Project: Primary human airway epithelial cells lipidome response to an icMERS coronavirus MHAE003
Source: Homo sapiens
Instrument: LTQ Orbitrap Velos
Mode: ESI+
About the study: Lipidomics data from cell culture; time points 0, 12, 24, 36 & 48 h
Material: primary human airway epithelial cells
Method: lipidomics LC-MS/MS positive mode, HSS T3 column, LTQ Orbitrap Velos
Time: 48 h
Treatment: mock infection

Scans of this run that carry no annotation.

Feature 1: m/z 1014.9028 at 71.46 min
       m/z      Abund
---------------------
  997.2263       1000
  998.5203        282
  979.3107        164
  955.2749        151
  899.3031        128
  608.7582        126
  415.7930        104
  579.8734         96
  928.3759         94
  775.8973         92
  983.4736         90
  647.0848         88
  981.5891         87
  999.2234         86
  970.4371         86
  788.0486         83
  980.3712         83
  957.3541         82
  508.8222         76
  603.7260         72
  943.4454         69
  902.1624         66
  985.4110         62
  629.7289         61
  403.3458         60
  490.8738         60
  971.2278         60
  910.6300         60
  972.8589         58
  951.1974         57
  458.7681         56
  777.1201         56
  942.1837         56
  962.5732         53
  561.6396         52
  630.7795         48

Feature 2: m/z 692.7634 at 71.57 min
       m/z      Abund
---------------------
  675.9363       1000
  675.0992        224
  673.8417         26
  153.1677         24

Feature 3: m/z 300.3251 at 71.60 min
       m/z      Abund
---------------------
  283.2646       1000
  114.0097        155
  142.1618         92
  275.7744         66
  221.0589         22

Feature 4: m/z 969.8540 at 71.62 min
       m/z      Abund
---------------------
  952.2188       1000
  953.1002        375
  951.3220        373
  668.7933        242
  650.9034        115
  934.2867         93
  667.8870         92
  911.9601         85
  649.8175         78
  910.2361         72
  603.9025         66
  914.2297         49
  909.2787         45
  630.8179         41
  642.7489         41
  630.0924         40
  688.9562         37
  937.3855         37
  631.8225         31
  714.8909         31
  670.9161         29
  868.3203         29
  669.8101         27
  643.7886         27
  614.2366         26
  408.6517         26
  814.1858         26
  618.9303         26
  924.2372         26
  687.7698         26
  885.0153         24
  911.0459         24
  648.8649         24
  566.8576         24
  935.2380         24
  926.1898         23

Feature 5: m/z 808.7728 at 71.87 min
       m/z      Abund
---------------------
  791.1235       1000
  774.1355        185
  749.8346        164
  790.4943        158
  792.0138        155
  535.7527        140
  773.0903         96
  749.1420         69
  563.7627         68
  750.9293         52
  723.8417         42
  537.7766         38
  718.0925         36
  737.0730         31
  794.3823         29
  625.7291         28
  523.6650         28
  753.9310         25
  485.0909         23
  752.8274         22
  664.4950         22
  712.0878         21
  767.0719         21
  437.7055         21

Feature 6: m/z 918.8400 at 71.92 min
       m/z      Abund
---------------------
  619.7832       1000
  618.8037        905
  902.1055        869
  604.7570        408
  617.7794        391
  605.7744        372
  603.7644        251
  591.7430        213
  901.1716        200
  633.8045        194
  632.8010        161
  631.7842        156
  592.7566        151
  647.9071        135
  593.8207        131
  616.7450        129
  590.7388        128
  630.8075        119
  645.8680        119
  884.1772         91
  644.8355         76
  606.8029         72
  620.7468         70
  646.8047         62
  871.1810         58
  589.7308         58
  607.8051         57
  900.3091         52
  615.7489         50
  629.7372         43
  576.8112         42
  578.7598         39
  621.7412         39
  577.7268         36
  659.8641         34
  579.7953         31

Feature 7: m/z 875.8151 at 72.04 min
       m/z      Abund
---------------------
  858.2019       1000
  859.0405        612
  857.4382        424
  576.7876        392
  604.8900        346
  578.7979        276
  834.1182        267
  691.0538        257
  575.5150        207
  602.8149        199
  820.1484        155
  619.8719        144
  591.9603        118
  603.8695        118
  775.1857        107
  547.7969        100
  815.2614         97
  766.0896         91
  806.0790         88
  832.0906         83
  607.0018         82
  816.3656         73
  843.1230         73
  818.1677         73
  593.6542         72
  846.4921         70
  354.7634         64
  549.7051         63
  623.8973         63
  841.2517         62
  589.8423         62
  591.0502         61
  733.8563         59
  609.9547         59
  605.8911         58
  552.7985         58

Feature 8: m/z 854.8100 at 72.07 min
       m/z      Abund
---------------------
  581.7479       1000
  580.7657        858
  552.7292        623
  553.7137        591
  579.7498        218
  551.7092        193
  837.0875         36
  582.6832         26

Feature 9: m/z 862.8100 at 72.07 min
       m/z      Abund
---------------------
  267.2684       1000
  268.2713        425
  323.3293        286
  324.3362        228
  606.5485        172
   95.0856        143
  300.2863        140
  184.0745        129
  581.6385        126
  469.2985        122
   95.0686        120
  654.4910        118
  485.0176        109
  790.2690        109
  412.7108        106
  255.2773        105
  252.1040        105
  145.1216        102
  716.4308        101
  452.5494        101
  595.6220         96

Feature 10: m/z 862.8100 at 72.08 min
       m/z      Abund
---------------------
  606.7531       1000
  580.7217        812
  846.0764        685
  578.7091        621
  605.8093        410
  845.2388        380
  577.7139        352
  579.7302        341
  563.8645        182
  844.3792        173
  800.0033        150
  552.7090        131
  828.1173        115
  551.7781        108
  589.8543        105
  562.9122         98
  591.8024         94
  595.9819         79
  537.7283         76
  561.7902         74
  590.8469         73
  588.7703         72
  535.8885         69
  804.9336         68
  564.7839         67
  607.8536         63
  536.7085         47
  539.9742         39
  581.8477         36
  594.9202         35
  818.1387         33
  802.8832         31
  523.6769         31
  789.0466         30
  634.8377         28
  524.7534         25

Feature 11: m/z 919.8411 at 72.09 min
       m/z      Abund
---------------------
  865.0912       1000
  903.1571        684
  864.0581        451
  904.1326        304
  605.8015        229
  902.2217        209
  621.8223        181
  619.8560        137
  606.8441        127
  604.8262        126
  635.9963        117
  886.2040        111
  862.1194        106
  647.9374        106
  861.0840         86
  579.8593         75
  631.8898         75
  650.0024         74
  577.8066         74
  620.9320         72
  885.4221         70
  591.9950         66
  592.8564         62
  652.9890         62
  638.9236         60
  597.6799         59
  634.9805         58
  593.8502         57
  618.8158         56
  602.0518         51
  633.7827         51
  647.1086         51
  858.2107         48
  637.8448         48
  608.7867         46
  607.9009         45

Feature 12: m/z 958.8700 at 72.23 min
       m/z      Abund
---------------------
  942.1256       1000
  658.8267        968
  941.1027        830
  659.8190        612
  632.7968        338
  630.7620        333
  657.8000        316
  604.7510        308
  631.8031        297
  633.7623        183
  603.7697        179
  605.7474        156
  660.8275        142
  629.7571        135
  924.1135        117
  602.7703         91
  686.8470         88
  661.8278         73
  923.1000         70
  687.8188         65
  576.7050         61
  601.7703         50
  577.6754         41
  685.8175         40
  656.8267         33
  575.7051         25
  606.6937         24
  684.8859         22
  655.8330         20

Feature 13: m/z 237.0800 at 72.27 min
       m/z      Abund
---------------------
  195.0359       1000
  116.9680        418
  237.0829        115
  134.9786         53

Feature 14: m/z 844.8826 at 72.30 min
       m/z      Abund
---------------------
  184.0731       1000
  185.0766         91
  826.8636         46
  788.7472         37
   97.1013         37
  109.1012         33
  111.1173         33
   95.0857         33
  124.9994         29
  123.1169         28
  608.6684         27
  137.1319         25

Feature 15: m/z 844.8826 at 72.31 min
       m/z      Abund
---------------------
  608.9036       1000
  827.0375        604
  659.8268        309
  828.0803        292
  789.0814        124
  810.2234         92
  184.2161         84
  588.7474         68
  809.1295         64
  787.1793         49
  785.1339         48
  813.1375         46
  602.7396         38
  799.1862         37
  590.8282         36
  538.7405         33
  660.9667         29
  609.8822         27
  785.9026         27
  604.8411         26
  702.0234         24
  784.2267         24
  587.7819         23
  601.7964         22
  509.6729         21
  812.2102         21

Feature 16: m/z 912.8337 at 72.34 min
       m/z      Abund
---------------------
  896.1066       1000
  895.2737        420
  629.7410        240
  627.7217        194
  894.1892        185
  628.7204        163
  655.8019        140
  561.7244        139
  589.7043        136
  626.7723        123
  563.6997        109
  613.8553        101
  654.7474         74
  653.7809         72
  615.6996         66
  855.1617         51
  656.8883         42
  603.7808         41
  641.9188         40
  630.7854         38
  853.1296         37
  601.7214         36
  625.7603         35
  631.8470         35
  602.7549         33
  854.1742         31
  881.2953         30
  587.7003         29
  871.2856         29
  856.1718         27
  877.4519         26
  878.1630         25
  897.3036         22

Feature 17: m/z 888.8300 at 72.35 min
       m/z      Abund
---------------------
   95.0857       1000
  576.6044        700
  109.1013        558
  123.1166        429
   97.1021        428
  720.7149        390
  870.9222        384
  489.6891        383
  770.4286        377
  135.1172        350
  772.6228        340
  604.6437        332
  872.0720        297
  347.2374        287
  358.6719        287
  196.0748        282
  391.8106        274

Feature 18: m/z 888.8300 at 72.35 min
       m/z      Abund
---------------------
  604.7523       1000
  605.7424        958
  872.0975        730
  603.7397        673
  871.1948        547
  606.8390        302
  832.1871        160
  632.7974        159
  870.1112        144
  563.8445        111
  631.8665        108
  564.8612        100
  833.1394         90
  854.2172         77
  537.6989         76
  831.0812         67
  536.7252         66
  829.1805         62
  565.8374         62
  616.9404         56
  853.2437         50
  660.9879         50
  813.1960         48
  575.7369         45
  785.2122         44
  589.8193         43
  577.7653         42
  630.8518         42
  844.2533         40
  578.8152         40
  588.7694         40
  617.9358         40
  845.2618         40
  855.3088         36
  529.7432         36
  634.8199         34

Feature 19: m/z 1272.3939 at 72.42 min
       m/z      Abund
---------------------
  637.7043       1000
  638.7075        472
  636.7003        466
  352.3936         20

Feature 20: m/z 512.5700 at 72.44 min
       m/z      Abund
---------------------
  358.3945       1000
  357.3917        891
  356.3879        254
  340.3843         41
  512.5760         34
  133.0863         31
  407.0530         28
  451.2265         28
  274.9002         26
  135.9887         24

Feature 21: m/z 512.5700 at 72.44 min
       m/z      Abund
---------------------
  359.4316       1000
  495.5688        365
  494.5838        317
  456.5278         43
  452.4599         40
  341.6723         39
  470.4643         36
  427.4259         36
  312.6916         35
  464.6620         31
  425.7013         28
  468.8349         27
  327.4013         24
  465.7103         23

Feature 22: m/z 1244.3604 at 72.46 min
       m/z      Abund
---------------------
  609.6721       1000
  637.7041        960
  638.7073        484
  608.6685        460
  636.7000        460
  610.6760        447
  352.3937        197
  353.3963        135
  296.3308        114
  324.3622        102
  619.6945         89
  325.3659         78
  297.3344         73
  591.6619         56
  620.6976         37
  590.6599         33
  618.6879         30
  592.6662         23
  354.3990         22

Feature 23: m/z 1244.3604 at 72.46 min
       m/z      Abund
---------------------
  637.9294       1000
  609.9064        890
  638.9156        517
  636.9466        488
  608.9127        460
  610.8864        420
  639.8127         21

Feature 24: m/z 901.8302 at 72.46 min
       m/z      Abund
---------------------
  184.0730       1000
  185.0767         82
   95.0852         54
  109.1012         42
   97.1008         35
  165.1644         28
  883.9310         27
  111.1168         26
  123.1173         23

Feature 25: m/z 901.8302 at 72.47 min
       m/z      Abund
---------------------
  884.2056       1000
  883.3040        437
  885.2224        431
  617.6736        208
  619.8042        134
  602.9282        127
  645.6074        112
  841.2511        108
  866.2170        105
  603.8739         97
  604.8415         91
  842.1453         80
  874.3973         78
  845.1547         70
  631.9567         69
  659.8699         68
  846.2277         68
  618.8304         63
  591.9157         61
  563.8695         58
  774.1122         57
  857.1617         55
  865.2598         55
  601.8427         55
  882.6570         53
  843.3997         52
  630.9503         52
  872.2274         51
  858.1545         50
  844.3052         45
  860.2744         45
  673.9738         43
  757.0854         42
  867.3281         42
  801.1427         41
  870.3483         40

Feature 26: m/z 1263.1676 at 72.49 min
       m/z      Abund
---------------------
 1245.6423       1000
 1190.6447        450
  963.0190        351
 1235.0630        269
 1203.4517        232
  703.5377        207
  790.2300        202
 1160.5121        180
 1010.9607        146
  564.9301        144
  965.5571        140
  582.7935        130
  711.8812        127
  720.9144        121
 1023.8739        119
 1201.6670        110
 1123.4688        109
 1204.6141        107
 1246.5774        103
  577.7892         96
  658.8086         94
 1007.9211         91
  822.4668         86
 1244.6665         84
  807.8877         79
 1175.8329         79
 1186.7384         66
  568.7642         62
  335.9340         61
  974.8923         59
 1189.3340         58
  596.8317         54
  490.1155         51
  602.5187         50
 1070.9991         50
  755.8484         48

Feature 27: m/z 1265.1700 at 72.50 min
       m/z      Abund
---------------------
  652.8456       1000
 1247.5988        972
  680.9083        913
  678.8254        734
 1146.0605        649
 1207.2206        544
 1234.7349        507
  963.2031        478
 1246.7570        445
 1039.0343        435
  992.2466        426
 1147.1246        415
 1229.6381        393
 1093.3264        368
  708.8781        346
 1076.0663        338
 1013.7686        321
 1223.5527        289
 1168.8873        285
 1053.4133        273
  943.1692        252
  689.2693        251
  716.8472        224
  589.8760        215
  638.9579        215
  778.8822        201
 1002.6161        201
 1248.6003        197
 1236.1134        197
  927.3199        196
  982.7159        193
  936.3755        192
  476.9963        184
  551.8605        184
  397.9087        180
 1208.5630        176

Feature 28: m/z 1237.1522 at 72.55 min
       m/z      Abund
---------------------
 1219.7207       1000
 1218.9664        842
 1201.6880        776
  652.7882        746
 1178.4113        660
  953.2266        529
  650.9468        489
 1064.2246        359
 1180.5023        348
  983.0713        258
 1174.5673        251
 1121.4901        240
 1190.5852        217
  752.0469        193
 1181.6633        192
 1140.5834        187
  811.2965        183
 1179.5259        182
 1220.4653        175
 1194.0100        171
 1210.2509        169
  870.3071        165
  449.2297        142
 1067.8988        141
  496.2653        139
 1163.7878        130
  551.9492        127
 1235.3378        110
  765.7830        107
 1175.8625        105
 1203.8348        101
 1125.0903         95
  937.4644         94
  980.4969         91
 1114.5066         89
  386.7633         83

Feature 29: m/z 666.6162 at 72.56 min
       m/z      Abund
---------------------
  648.8582       1000
  647.9333        900
  649.7756        756
  610.7913        412
  576.9407        269
  370.8781        219
  631.7707        199
  606.9680        161
  609.7737        160
  592.1141        144
  578.9291        137

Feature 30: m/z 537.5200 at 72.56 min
       m/z      Abund
---------------------
  281.3333       1000
  520.1272        892
  225.2393        462
  406.6679        199
  504.4478        189
  518.7460        104
  478.8912        102
  407.7142         94
  123.1386         77
  412.6732         59
  113.0917         54
  207.2520         47
  298.8588         43
  420.0094         41
  137.1827         40
  449.8007         39
  477.8461         33
  435.4810         32
  521.0789         32
  448.7535         32
  382.4569         30
